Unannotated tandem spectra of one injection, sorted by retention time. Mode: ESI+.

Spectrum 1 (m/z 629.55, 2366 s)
314.3598 765
315.3304 999
316.3244 196
341.3029 407
342.3222 69
343.3037 30
490.4146 37
517.4076 159
611.6255 47
612.3655 43

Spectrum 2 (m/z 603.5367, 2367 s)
135.1129 71
247.2621 168
265.2687 999
266.3002 80
339.2452 89
341.3520 365
491.4656 117
529.5168 222
543.5249 351
545.1295 72
545.7332 128
547.4437 107
557.4927 140
558.5552 660
567.5568 133
585.5427 772
586.5134 142
592.5862 100

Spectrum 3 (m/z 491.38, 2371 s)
123.1442 58
151.1427 42
165.1577 39
349.3377 33
417.4534 37
431.4884 67
433.4178 86
435.3342 96
445.4716 39
455.4520 114
473.4377 999
474.2739 40

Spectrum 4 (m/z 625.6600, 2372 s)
312.3613 556
313.3541 999
314.3566 469
339.3163 297
569.3804 52
607.4630 100

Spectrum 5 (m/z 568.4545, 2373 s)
123.1165 181
311.2934 102
328.3202 35
368.3511 999
394.3666 50
568.4547 242

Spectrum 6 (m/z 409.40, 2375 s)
95.0926 33
123.1450 70
137.1383 33
165.1597 56
207.2006 32
225.2533 48
267.3028 42
293.2739 30
349.4200 33
373.4023 132
391.4387 999
392.3562 43
409.4003 124

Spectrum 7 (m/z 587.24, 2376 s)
211.2213 144
212.2574 32
250.2374 198
341.0555 33
342.0961 81
457.4308 32
458.3401 64
527.4308 33
529.5257 53
531.4405 55
568.7959 71
569.7228 672
570.3304 999

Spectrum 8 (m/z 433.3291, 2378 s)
85.0982 670
99.0940 244
127.1078 974
141.1056 999
148.9992 122
167.0654 43
273.9236 43
275.0951 968
288.0093 40
289.1051 756
293.1433 580
307.1216 476
377.3548 46
415.3710 153

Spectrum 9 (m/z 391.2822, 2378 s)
71.0993 113
113.0961 271
148.9991 999
167.0168 239
261.1065 151
279.1213 891
307.1674 40
333.3286 38
335.2838 71
363.1775 55
373.3448 249

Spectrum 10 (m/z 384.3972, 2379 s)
95.0851 32
97.1004 38
109.1006 56
272.2900 34
298.3094 40
310.3096 287
323.3294 999
324.3615 100
328.3559 321
338.3768 205
342.3709 82
354.3732 47
366.3718 519

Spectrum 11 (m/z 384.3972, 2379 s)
323.3797 266
328.3995 57
338.4127 36
366.3927 999
367.3936 154

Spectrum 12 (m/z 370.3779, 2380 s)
300.3743 130
314.3802 80
325.3683 59
342.3603 89
352.3716 999
353.4329 91
355.1260 38

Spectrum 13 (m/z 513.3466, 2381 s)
401.2222 132
457.2846 999
513.3470 205

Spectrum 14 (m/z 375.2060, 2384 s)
123.1218 47
151.1801 39
189.1846 38
263.2257 41
293.2649 45
319.1660 999
320.1298 106
357.3268 208
358.3311 46

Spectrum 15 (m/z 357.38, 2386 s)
123.1293 52
163.2084 46
171.0655 452
189.1877 93
191.2063 65
203.1607 226
228.2294 82
231.2292 152
245.2878 78
265.2536 120
269.0403 83
299.1921 53
301.1994 362
302.0975 107
311.2745 50
312.3725 999
327.3934 159
339.4037 704

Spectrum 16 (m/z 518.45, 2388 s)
219.1945 35
251.2252 45
291.2775 117
364.4463 50
405.3294 102
406.3956 999
407.4018 164
434.4329 91
460.3723 60
462.3037 70
472.1848 51
473.3379 111
482.3056 95
483.5093 36
487.4084 82
500.4180 582
501.4405 596
509.5911 76

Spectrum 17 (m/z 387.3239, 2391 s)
173.1028 96
201.1460 999
219.1711 82
243.1794 51
331.1620 73
369.3331 70

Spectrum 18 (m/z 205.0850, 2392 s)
94.0109 391
121.1004 822
121.8585 479
135.0802 756
135.1163 635
149.1313 999
193.8406 437

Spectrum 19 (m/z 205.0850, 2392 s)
135.1419 119
149.0627 999
187.2172 120

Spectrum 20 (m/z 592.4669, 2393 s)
104.1064 999
124.9993 41
184.0728 229
592.4680 669

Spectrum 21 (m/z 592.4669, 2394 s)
184.1094 171
209.2247 53
480.3494 64
515.4098 64
529.8752 50
531.4448 124
532.5369 188
533.4456 160
534.5330 81
535.4576 91
536.3629 486
546.5273 56
547.4393 69
556.9491 100
557.6238 51
573.5312 143
574.5803 999
575.5316 233

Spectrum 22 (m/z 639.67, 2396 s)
314.3608 625
326.3962 999
328.3531 544
353.2182 236
509.0642 72
527.2521 126
538.7100 84
565.5285 132
576.6240 104
579.4924 149
581.5409 85
582.3658 101
583.4461 873
584.2970 145
604.4130 95
621.5504 411
622.6434 203
631.1326 91

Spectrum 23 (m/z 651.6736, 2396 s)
483.1912 112
539.2532 999
549.2729 56
595.3161 490
605.3365 49

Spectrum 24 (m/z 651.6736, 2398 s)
326.3610 637
539.2888 102
595.3766 999
596.3679 183
605.3738 92

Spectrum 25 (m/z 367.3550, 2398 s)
95.0848 639
97.1005 829
109.1005 881
111.1162 722
121.1004 382
123.1163 999
125.1317 357
135.1166 344
137.1319 580
149.1322 295
151.1479 241
163.1482 276
197.0593 228
268.2987 278
269.3028 351
311.1631 316
322.3083 436
349.3453 775

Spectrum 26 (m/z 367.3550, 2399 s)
85.0671 34
109.1225 45
125.1483 37
165.1932 40
185.1826 47
195.2412 31
209.2271 35
213.1396 67
227.2179 94
241.2632 97
283.2549 129
297.2982 83
309.3020 54
311.2694 309
349.3817 999

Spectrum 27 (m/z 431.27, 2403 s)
375.2172 999
413.4008 122

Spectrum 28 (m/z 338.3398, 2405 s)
170.1441 30
184.1814 36
198.1548 32
212.1430 49
226.2046 56
240.2362 62
254.2760 62
268.2730 62
282.2217 54
303.2973 501
321.3177 999

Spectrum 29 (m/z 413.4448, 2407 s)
203.1504 117
213.0937 51
217.1787 60
245.2109 149
255.2931 61
269.2510 49
283.2267 56
287.2565 90
301.1097 189
312.7061 67
325.3376 74
354.3585 74
356.4366 69
357.2607 212
366.4150 154
367.4377 49
395.3485 999
396.4000 376

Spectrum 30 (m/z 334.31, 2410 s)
99.0813 108
101.0637 113
109.0984 79
123.1254 91
162.2030 80
165.1788 82
169.0718 73
180.1460 89
189.2066 69
194.2212 59
236.1698 87
251.2340 60
267.1538 67
274.1856 80
276.2748 115
278.1812 367
316.3598 999
317.2817 144

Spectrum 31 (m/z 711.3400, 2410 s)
134.9809 96
184.0728 563
185.0776 48
227.1998 999
228.2032 751
229.2062 284
255.2323 49
256.2351 54
291.3054 32
309.2773 93
314.3418 106
351.3409 34
385.8648 34
398.3978 112
521.9412 31
577.5175 91
599.4982 147

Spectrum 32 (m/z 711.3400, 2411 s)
227.1898 80
228.1664 66
337.1665 38
398.4374 41
599.5183 168
651.6778 35
655.4882 38
692.4089 38
693.8265 295
694.4324 999

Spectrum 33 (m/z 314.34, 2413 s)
296.3620 999
297.3701 34

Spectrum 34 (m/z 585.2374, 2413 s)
211.1760 244
340.0146 166
566.6310 53
568.1775 999

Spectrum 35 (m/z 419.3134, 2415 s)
85.0774 170
113.0973 80
123.0635 38
127.0985 531
141.0829 79
148.9965 295
181.0660 58
261.1538 112
275.1059 999
289.0900 118
293.1029 236
307.2451 42
363.1648 74
401.3421 319

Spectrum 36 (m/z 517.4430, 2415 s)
140.1068 16
251.1972 101
333.2751 16
363.3221 241
405.3198 439
445.3999 53
502.4211 74
517.4448 999

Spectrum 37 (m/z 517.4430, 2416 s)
363.3335 158
405.4013 999
445.3792 41
499.5304 52
502.4348 121

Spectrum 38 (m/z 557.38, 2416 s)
123.0794 50
389.1881 55
445.2484 999
501.3111 997
557.3743 377

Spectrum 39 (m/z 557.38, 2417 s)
292.1945 85
445.2227 69
475.4027 43
501.2994 999
538.6208 30
539.4927 221
540.4247 279
548.8705 44

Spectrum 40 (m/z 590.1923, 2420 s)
291.3136 54
324.3245 54
478.9355 52
501.5850 72
515.4890 68
530.4011 70
531.5110 243
532.4900 217
533.3776 58
534.3468 87
545.7062 94
546.6383 52
553.4918 56
554.5157 80
555.4631 56
571.6181 522
572.5879 768
573.4384 999

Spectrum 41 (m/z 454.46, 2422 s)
183.1856 104
193.1741 33
239.2288 71
267.3237 127
268.3289 38
315.2734 81
329.3316 59
367.3582 33
394.4500 89
396.4390 36
399.2950 155
408.4415 38
409.4333 67
418.4931 62
419.4005 69
422.4286 114
436.4608 661
437.3889 999

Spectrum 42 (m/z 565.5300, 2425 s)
137.0568 33
151.0909 35
297.2675 43
445.4094 35
453.4621 43
477.5272 55
491.4109 59
505.5114 104
507.4410 323
508.4893 36
509.4068 148
510.4530 40
519.5113 104
520.5757 36
529.5991 204
533.8521 35
547.5335 999
548.4349 244

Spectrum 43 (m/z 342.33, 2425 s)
296.3301 133
311.2932 999
324.3616 73

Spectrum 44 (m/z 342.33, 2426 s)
296.3521 72
311.2968 999
324.3556 181
325.3076 131

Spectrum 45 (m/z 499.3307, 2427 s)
387.2069 171
443.2694 999
499.3317 169

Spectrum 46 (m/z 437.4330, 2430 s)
95.0713 288
97.0764 265
109.0786 659
111.0981 381
123.0636 506
125.0725 402
137.1001 449
139.1609 247
151.1132 952
165.1184 433
179.1218 288
191.1502 281
193.1680 534
207.2577 211
381.2533 410
393.3823 226
401.3704 499
419.3963 999

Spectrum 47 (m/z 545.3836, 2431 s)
307.2736 44
403.3655 38
432.5019 46
433.3809 54
459.2754 97
471.3354 84
485.5300 30
487.4628 96
489.2336 670
489.9098 51
499.3136 132
500.3579 999
502.4219 32
503.4694 33
509.4176 39
526.5899 53
527.4719 610
528.5461 55

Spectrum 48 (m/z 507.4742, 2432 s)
95.0849 484
97.1006 431
109.1006 999
111.0799 324
111.1163 381
121.1006 237
123.1163 706
137.0956 226
137.1319 358
139.1112 222
140.1430 215
149.1319 190
151.1476 490
163.1475 215
165.1631 149
177.1631 141
191.1786 149
489.4646 619

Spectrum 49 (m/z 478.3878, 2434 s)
433.3391 999
460.4901 166
461.3699 48

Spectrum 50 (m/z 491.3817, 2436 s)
123.1000 65
379.3456 50
417.3215 37
431.5089 80
433.3578 148
435.4368 95
445.3295 51
455.5234 125
473.4602 999
474.4601 37

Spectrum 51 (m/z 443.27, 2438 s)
331.2474 47
387.2263 999
388.2086 80
425.3986 114

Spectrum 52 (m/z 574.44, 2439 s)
299.2134 54
419.4665 54
462.5123 62
487.4494 230
513.5721 69
515.4544 52
516.4965 94
517.5349 128
518.3499 460
519.1423 140
528.5248 77
537.5407 119
538.6528 158
539.4838 129
554.6710 64
555.6273 248
556.5689 999
557.4924 406

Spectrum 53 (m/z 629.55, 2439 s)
93.0691 35
95.0848 77
107.0851 32
109.1004 43
121.1006 32
314.3407 810
315.3437 999
316.3474 157
321.2880 31
341.3040 43
431.3336 38
517.3909 54
629.5586 350

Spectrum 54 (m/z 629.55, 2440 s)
315.3895 999
316.3663 239
341.3562 397
342.3236 71
343.3310 40
517.4842 91
611.5756 32

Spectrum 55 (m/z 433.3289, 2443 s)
99.1279 184
127.0937 804
141.1201 875
149.0338 124
275.0952 982
289.1513 999
293.1531 231
307.2047 257
377.2177 36
415.4112 70

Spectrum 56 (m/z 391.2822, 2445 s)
71.1012 121
113.1202 301
149.0191 999
167.0270 215
233.1967 32
261.0942 146
279.1383 877
307.3755 32
335.3563 81
363.1846 66
373.3809 255

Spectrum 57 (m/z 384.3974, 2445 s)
310.3733 32
323.3510 133
328.2433 33
366.4023 999
367.3237 142
384.3950 56

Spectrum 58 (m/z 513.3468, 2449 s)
401.2220 258
457.2843 999
513.3469 140

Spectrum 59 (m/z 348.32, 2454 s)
99.0814 91
112.1281 110
126.0521 85
151.1728 224
177.1422 115
197.1301 86
223.1963 165
224.2154 93
236.2535 179
246.2482 125
274.3421 81
278.3396 127
285.3230 98
302.2207 126
303.1395 210
313.0948 138
330.3598 999
331.1971 406

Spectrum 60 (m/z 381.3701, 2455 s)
97.0146 42
111.1325 59
123.0760 53
199.0703 36
219.2337 45
227.1720 37
241.2621 38
255.2615 74
269.3099 54
311.3563 50
323.3714 55
325.2461 115
335.3656 62
339.3886 43
345.3760 204
353.3275 115
363.3808 999
364.3890 98

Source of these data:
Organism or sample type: Homo sapiens
Mass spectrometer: LTQ Orbitrap Velos
Study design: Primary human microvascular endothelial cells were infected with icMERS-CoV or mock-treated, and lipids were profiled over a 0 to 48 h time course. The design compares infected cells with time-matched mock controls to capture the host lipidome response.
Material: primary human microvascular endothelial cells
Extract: MPLEx chloroform phase (lipids)
Time: 12 h
Treatment: mock infection
Method: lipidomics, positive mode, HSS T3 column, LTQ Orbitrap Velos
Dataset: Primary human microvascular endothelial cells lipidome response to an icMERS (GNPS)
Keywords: omics, lipidomics, MERS-CoV
